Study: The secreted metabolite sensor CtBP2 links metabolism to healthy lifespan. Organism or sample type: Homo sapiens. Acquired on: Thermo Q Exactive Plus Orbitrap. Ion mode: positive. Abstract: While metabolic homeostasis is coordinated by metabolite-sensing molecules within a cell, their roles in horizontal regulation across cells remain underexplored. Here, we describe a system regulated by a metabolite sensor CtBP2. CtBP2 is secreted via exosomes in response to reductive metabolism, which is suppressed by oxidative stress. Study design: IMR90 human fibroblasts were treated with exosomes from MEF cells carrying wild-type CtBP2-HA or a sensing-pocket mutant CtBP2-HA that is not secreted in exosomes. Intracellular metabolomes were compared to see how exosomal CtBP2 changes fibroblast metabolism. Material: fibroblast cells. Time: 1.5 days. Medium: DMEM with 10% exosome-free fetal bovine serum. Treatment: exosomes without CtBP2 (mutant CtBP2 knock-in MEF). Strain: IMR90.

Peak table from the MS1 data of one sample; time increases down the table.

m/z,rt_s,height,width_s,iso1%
392.124,1099,1.4e4,3,-
132.065,1101,9.9e4,3,-
113.060,1101,1.4e4,28,-
644.010,1102,1.3e4,18,18
180.086,1103,1.3e4,7,-
90.055,1104,4.5e4,9,-
295.060,1104,2.1e4,8,-
193.002,1104,1.8e4,15,-
141.091,1104,1.4e4,10,-
165.076,1104,9.9e4,2,-
155.028,1104,6.2e4,7,11
309.049,1104,5.0e4,8,11
163.060,1104,2.9e4,10,-
127.039,1104,1.7e4,9,-
223.039,1104,1.5e4,9,-
177.024,1104,1.5e4,12,-
221.050,1104,1.4e4,6,-
265.023,1104,1.4e4,12,-
327.037,1105,3.4e4,7,7
109.049,1105,1.7e4,9,-
417.069,1105,1.4e4,5,-
208.974,1105,7.5e4,14,-
280.995,1105,3.5e4,9,-
190.963,1105,3.0e4,14,-
154.047,1105,2.8e4,7,-
182.074,1105,1.7e4,7,22
232.994,1105,1.3e4,6,-
108.065,1106,2.9e4,10,-
123.065,1106,1.7e4,9,-
198.097,1106,1.6e4,10,-
194.081,1106,1.5e4,8,-
165.076,1106,9.6e4,2,-
324.013,1106,3.0e4,8,-
129.054,1106,3.0e4,16,-
145.049,1106,1.6e4,14,-
210.974,1106,1.3e4,9,-
237.028,1106,1.3e4,10,-
251.992,1106,1.2e4,8,-
293.071,1107,2.8e4,6,8
203.052,1107,2.5e4,9,-
220.118,1107,1.5e4,11,-
147.039,1107,1.4e4,5,-
201.052,1107,1.3e4,8,-
128.995,1107,1.2e4,7,-
622.040,1107,1.2e4,8,-
103.039,1108,1.5e4,13,-
204.123,1108,5.4e4,10,9
205.082,1109,1.9e4,8,-
131.034,1110,1.4e4,2,-
149.081,1111,6.8e4,8,7
166.107,1111,1.3e4,8,-
171.063,1111,1.4e4,7,-
192.069,1112,3.6e4,8,8
189.087,1113,2.5e4,9,11
175.071,1113,2.0e4,8,-
319.113,1113,1.5e4,8,17
190.107,1114,2.4e4,10,-
214.092,1114,2.2e4,5,-
157.086,1114,1.5e4,57,-
118.050,1114,1.2e4,8,-
179.055,1114,7.2e4,8,7
164.984,1115,4.0e4,6,-
283.011,1115,3.3e4,3,-
132.958,1115,2.3e4,9,-
85.028,1115,2.1e4,18,-
170.980,1115,1.8e4,6,-
137.029,1115,1.6e4,8,13
122.974,1115,1.3e4,4,-
131.034,1116,5.4e4,9,6
162.076,1116,5.1e4,9,-
115.039,1116,1.6e4,11,-
149.044,1116,1.6e4,9,-
141.091,1116,1.5e4,6,-
214.092,1117,2.1e4,5,-
164.055,1117,1.3e4,8,-
190.071,1120,7.3e4,8,-
118.086,1121,1.4e5,21,-
119.034,1122,3.2e4,8,-
137.044,1122,2.4e4,8,-
254.102,1122,2.1e4,9,-
257.053,1122,1.2e4,9,-
219.097,1122,1.3e5,8,10
423.158,1123,1.3e4,9,15
350.166,1123,1.2e4,7,-
283.011,1123,3.6e4,2,-
90.948,1123,2.0e4,2,-
104.963,1123,1.9e4,2,-
162.969,1123,1.8e4,2,-
122.974,1123,1.8e4,2,-
164.948,1123,1.7e4,2,-
118.942,1123,1.5e4,2,-
148.973,1123,1.4e4,2,-
106.964,1123,1.4e4,2,-
106.050,1124,4.6e4,9,-
194.032,1124,1.6e4,8,-
129.054,1124,1.5e4,7,-
305.097,1124,1.2e4,15,12
339.133,1124,1.2e4,12,-
208.064,1125,3.7e4,19,-
149.064,1125,1.8e4,9,18
141.091,1125,1.6e4,5,-
208.081,1125,1.5e4,9,-
192.086,1125,5.7e4,9,9
170.042,1126,1.3e4,9,-
118.086,1127,1.3e5,8,-
130.050,1127,2.5e4,24,-
132.958,1127,5.5e4,2,-
238.107,1128,2.7e4,9,-
259.092,1128,1.3e4,10,14
129.054,1128,1.4e4,8,5
220.081,1129,4.6e4,9,-
353.116,1131,5.0e4,12,18
177.050,1132,2.6e4,9,-
118.086,1133,1.3e5,3,-
113.060,1133,1.3e4,9,-
168.979,1134,9.7e4,2,-
164.984,1134,6.9e4,2,-
182.995,1134,2.7e4,2,-
283.011,1134,2.6e4,2,-
170.980,1134,2.5e4,2,-
136.953,1134,2.4e4,2,-
196.974,1134,2.3e4,2,-
184.995,1134,1.9e4,2,-
180.979,1134,1.8e4,2,-
191.972,1134,1.4e4,3,-
182.958,1134,1.4e4,6,-
178.963,1134,1.3e4,2,-
69.113,1135,5.0e4,72,-
167.013,1135,3.4e4,128,-
340.080,1138,5.7e4,9,-
129.054,1139,1.5e4,18,-
118.086,1141,1.3e5,8,-
113.060,1141,1.4e4,23,-
170.980,1141,1.7e4,3,-
169.086,1141,1.2e4,33,11
89.023,1143,1.2e5,3,-
263.087,1143,2.7e4,10,10
118.086,1144,1.4e5,4,-
291.082,1145,5.6e4,9,11
152.055,1146,1.1e5,9,-
291.032,1146,1.2e4,7,-
660.172,1146,5.7e4,10,27
130.050,1146,2.8e4,2,-
665.128,1146,2.3e4,12,-
304.066,1147,2.1e4,9,12
322.969,1147,1.9e4,5,-
255.512,1147,1.8e4,6,21
269.050,1147,1.6e4,7,-
99.008,1147,1.5e4,9,-
349.036,1147,1.4e4,7,26
643.146,1147,3.9e4,7,27
234.953,1147,2.9e4,7,-
622.040,1147,1.2e4,23,-
157.011,1148,6.6e4,9,-
344.058,1148,5.3e4,12,12
339.103,1148,4.3e4,11,-
360.032,1148,2.8e4,14,-
172.984,1148,1.2e4,10,-
118.086,1149,1.4e5,26,-
322.072,1149,2.7e4,3,13
87.080,1149,3.8e4,113,-
453.146,1149,1.9e4,11,-
157.086,1149,1.3e4,6,-
176.055,1150,1.1e5,9,7
84.044,1151,2.9e4,3,-
134.045,1151,1.3e4,10,-
233.076,1152,6.0e4,9,-
165.076,1152,2.5e4,3,-
264.071,1152,3.2e4,7,12
305.097,1153,2.8e4,7,16
157.086,1153,1.4e4,54,-
130.047,1153,1.7e4,4,-
165.076,1155,3.1e4,7,-
84.044,1156,9.1e4,4,-
129.054,1156,1.3e4,8,-
114.066,1156,2.5e4,38,-
84.044,1158,1.0e5,2,5
312.128,1158,9.4e4,11,13
152.032,1158,8.5e4,9,5
247.985,1158,2.7e4,8,-
132.958,1158,2.0e4,11,-
229.974,1158,1.7e4,9,-
359.016,1158,1.2e4,5,-
147.076,1158,3.4e4,13,-
131.047,1158,1.5e4,8,-
193.034,1159,3.2e4,10,9
297.048,1159,1.8e4,8,13
797.243,1159,1.5e4,5,40
281.074,1159,1.3e5,7,12
175.023,1159,2.5e4,10,8
410.116,1159,1.9e4,6,24
141.091,1159,1.8e4,22,-
210.061,1160,2.1e4,8,-
813.217,1160,4.4e4,7,30
168.006,1161,4.4e4,8,7
334.110,1162,2.9e4,12,12
205.068,1162,3.4e4,40,-
69.113,1163,4.2e4,4,-
113.060,1164,1.2e4,6,-
129.054,1165,1.3e4,3,-
165.076,1166,3.0e4,6,-
141.091,1166,1.6e4,3,-
170.980,1167,2.1e4,8,-
184.995,1167,1.6e4,5,-
180.979,1167,1.6e4,12,-
182.958,1167,1.5e4,2,-
387.146,1169,5.4e4,15,-
165.076,1169,4.9e4,2,-
221.042,1169,2.9e4,20,-
283.011,1169,2.2e4,3,-
165.076,1171,3.2e4,5,-
292.102,1173,2.0e4,10,-
69.113,1173,4.9e4,22,-
129.054,1175,1.5e4,6,-
113.060,1175,1.2e4,5,-
164.984,1176,5.6e4,3,-
164.948,1176,1.3e4,3,-
211.024,1178,1.1e5,10,9
243.050,1178,2.3e4,10,14
113.060,1178,1.4e4,5,-
229.034,1178,4.4e4,10,-
141.091,1178,1.4e4,5,-
132.958,1179,2.6e4,17,-
172.006,1180,4.2e4,9,10
129.054,1182,1.5e4,4,-
141.091,1186,1.5e4,2,-
249.155,1186,1.5e4,24,-
113.060,1186,1.4e4,6,-
168.979,1187,8.1e4,2,-
164.984,1187,5.8e4,2,-
200.113,1187,4.5e4,34,6
283.011,1187,3.3e4,2,-
163.060,1187,2.2e4,2,-
182.995,1187,2.1e4,2,-
130.050,1187,2.1e4,2,-
170.980,1187,2.0e4,3,-
129.054,1187,1.8e4,9,-
196.974,1187,1.7e4,3,-
184.995,1187,1.6e4,2,-
198.097,1187,1.5e4,2,-
137.029,1187,1.5e4,6,-
85.028,1187,1.4e4,5,-
365.165,1187,1.2e4,2,-
182.958,1187,1.2e4,3,-
118.086,1189,1.3e5,3,-
87.044,1189,2.2e4,125,-
113.060,1189,1.3e4,4,-
141.091,1191,1.6e4,5,-
659.985,1193,8.0e4,2,13
113.060,1195,1.2e4,7,-
169.086,1195,1.2e4,35,-
61.028,1196,4.5e4,5,-
147.029,1197,1.0e5,3,-
129.018,1197,6.1e4,3,-
165.076,1197,5.1e4,26,8
157.013,1197,4.1e4,3,-
283.011,1197,1.9e4,2,-
129.054,1198,1.8e4,13,-
170.980,1198,1.8e4,7,-
141.091,1198,1.6e4,8,-
397.095,1199,2.9e4,19,-
114.066,1202,2.2e4,74,-
113.060,1202,1.3e4,18,-
212.065,1203,1.3e4,10,-
211.064,1204,5.8e4,11,3
111.008,1204,3.8e4,9,-
423.017,1204,3.4e4,13,17
278.979,1204,2.0e4,7,-
215.016,1205,9.8e4,11,7
230.990,1205,7.6e4,12,8
292.959,1205,3.9e4,10,7
438.980,1205,2.6e4,7,-
219.994,1205,1.9e4,3,-
375.112,1205,1.4e4,11,16
165.039,1205,1.3e4,11,-
222.061,1205,1.8e4,11,-
240.071,1205,1.7e4,11,12
141.091,1205,1.4e4,5,-
256.066,1206,1.2e4,10,-
402.087,1206,4.5e4,9,-
195.038,1207,1.4e4,5,-
556.092,1208,1.6e4,9,22
364.065,1209,6.3e4,10,11
141.091,1210,1.4e4,4,-
174.022,1214,1.9e4,23,-
129.054,1217,1.4e4,9,-
165.076,1218,4.1e4,31,-
69.113,1220,4.4e4,3,-
113.060,1221,1.2e4,12,-
141.091,1222,1.7e4,4,-
87.080,1224,3.7e4,40,-
141.091,1225,1.3e4,3,-
141.091,1227,1.5e4,3,-
659.984,1228,4.8e4,14,-
326.107,1230,4.8e4,15,-
129.054,1230,1.3e4,4,-
87.080,1231,3.5e4,3,-
141.091,1231,1.3e4,5,-
129.054,1233,1.4e4,4,-
132.958,1233,3.0e4,3,-
141.091,1235,1.5e4,7,-
132.958,1236,2.9e4,6,-
170.980,1236,1.8e4,9,-
283.011,1236,1.7e4,9,-
129.054,1236,1.4e4,5,-
117.018,1236,2.1e4,9,-
331.284,1236,1.4e4,163,-
101.023,1238,1.6e4,11,-
251.076,1239,3.6e4,11,-
165.076,1239,4.9e4,19,-
387.146,1239,3.9e4,17,13
205.068,1239,2.3e4,37,-
221.042,1240,2.1e4,14,-
286.113,1241,1.5e4,11,17
141.091,1241,1.4e4,2,-
113.060,1241,1.2e4,11,-
87.080,1244,3.4e4,15,-
74.096,1245,5.4e4,115,-
113.060,1245,1.2e4,10,-
141.091,1247,1.6e4,6,-
129.054,1248,1.4e4,12,-
194.032,1248,3.6e4,45,-
263.146,1248,1.2e4,14,-
87.080,1249,3.3e4,2,-
118.086,1249,1.3e5,30,-
249.155,1250,1.9e4,43,-
194.032,1252,3.5e4,9,-
165.076,1253,2.3e4,10,-
141.091,1253,1.3e4,2,-
118.086,1255,1.3e5,4,-
141.091,1256,1.4e4,3,-
214.047,1257,2.3e4,11,-
212.038,1257,1.7e4,10,-
212.048,1257,1.3e4,8,24
141.091,1257,1.4e4,3,-
87.080,1258,3.7e4,11,-
394.122,1258,3.0e4,14,-
234.025,1258,1.8e4,13,-
845.148,1258,1.2e4,9,-
634.114,1258,4.4e4,11,13
297.988,1259,1.9e4,10,-
213.040,1259,2.7e4,11,-
118.086,1260,1.3e5,5,-
169.086,1263,1.2e4,7,-
129.054,1263,1.3e4,3,-
65.060,1265,1.1e5,29,-
141.091,1266,1.5e4,8,-
165.076,1266,2.5e4,6,-
152.969,1269,1.3e4,12,-
69.113,1270,5.1e4,24,-
113.060,1270,1.4e4,12,-
132.958,1271,3.5e4,7,-
136.953,1271,2.6e4,3,-
170.980,1271,1.9e4,5,-
122.974,1271,1.6e4,7,-
148.974,1271,1.3e4,5,-
90.948,1271,1.3e4,4,-
182.958,1271,1.2e4,9,-
129.054,1275,1.3e4,3,-
69.113,1276,5.2e4,2,-
132.958,1277,3.7e4,3,-
65.060,1279,1.2e5,19,-
129.054,1279,1.4e4,5,-
387.147,1280,3.7e4,56,-
69.113,1282,5.4e4,12,-
141.091,1282,1.7e4,5,-
113.060,1282,1.3e4,6,-
165.076,1283,3.0e4,17,-
141.091,1284,1.6e4,6,-
129.054,1284,1.4e4,3,-
118.086,1285,1.3e5,7,-
118.086,1286,1.3e5,3,-
69.112,1286,1.5e4,5,-
167.013,1288,3.5e4,54,5
98.984,1288,3.2e4,53,-
164.984,1289,4.9e4,2,-
182.995,1289,2.2e4,2,-
184.995,1289,1.7e4,6,-
118.086,1290,1.3e5,4,-
69.113,1294,5.1e4,3,-
141.091,1295,1.5e4,10,-
165.076,1295,2.6e4,11,-
69.113,1296,5.6e4,15,-
129.054,1296,1.6e4,7,-
169.086,1296,1.3e4,6,-
165.076,1297,2.8e4,10,-
198.097,1297,1.2e4,2,-
118.086,1297,1.3e5,9,-
132.958,1297,2.9e4,3,-
69.112,1298,1.5e4,7,-
129.054,1299,1.3e4,3,-
141.091,1301,1.8e4,6,-
113.060,1301,1.4e4,10,-
132.958,1302,1.2e4,4,-
69.113,1304,5.5e4,6,-
113.060,1304,1.4e4,6,-
129.054,1304,1.4e4,3,-
69.113,1306,5.5e4,5,-
118.086,1309,1.3e5,5,-
132.958,1309,3.0e4,4,-
69.112,1311,1.4e4,3,-
165.076,1312,2.7e4,10,-
129.054,1312,1.3e4,4,-
69.112,1313,1.3e4,2,-
169.086,1313,1.2e4,6,-
113.060,1314,1.3e4,3,-
129.054,1315,1.3e4,3,10
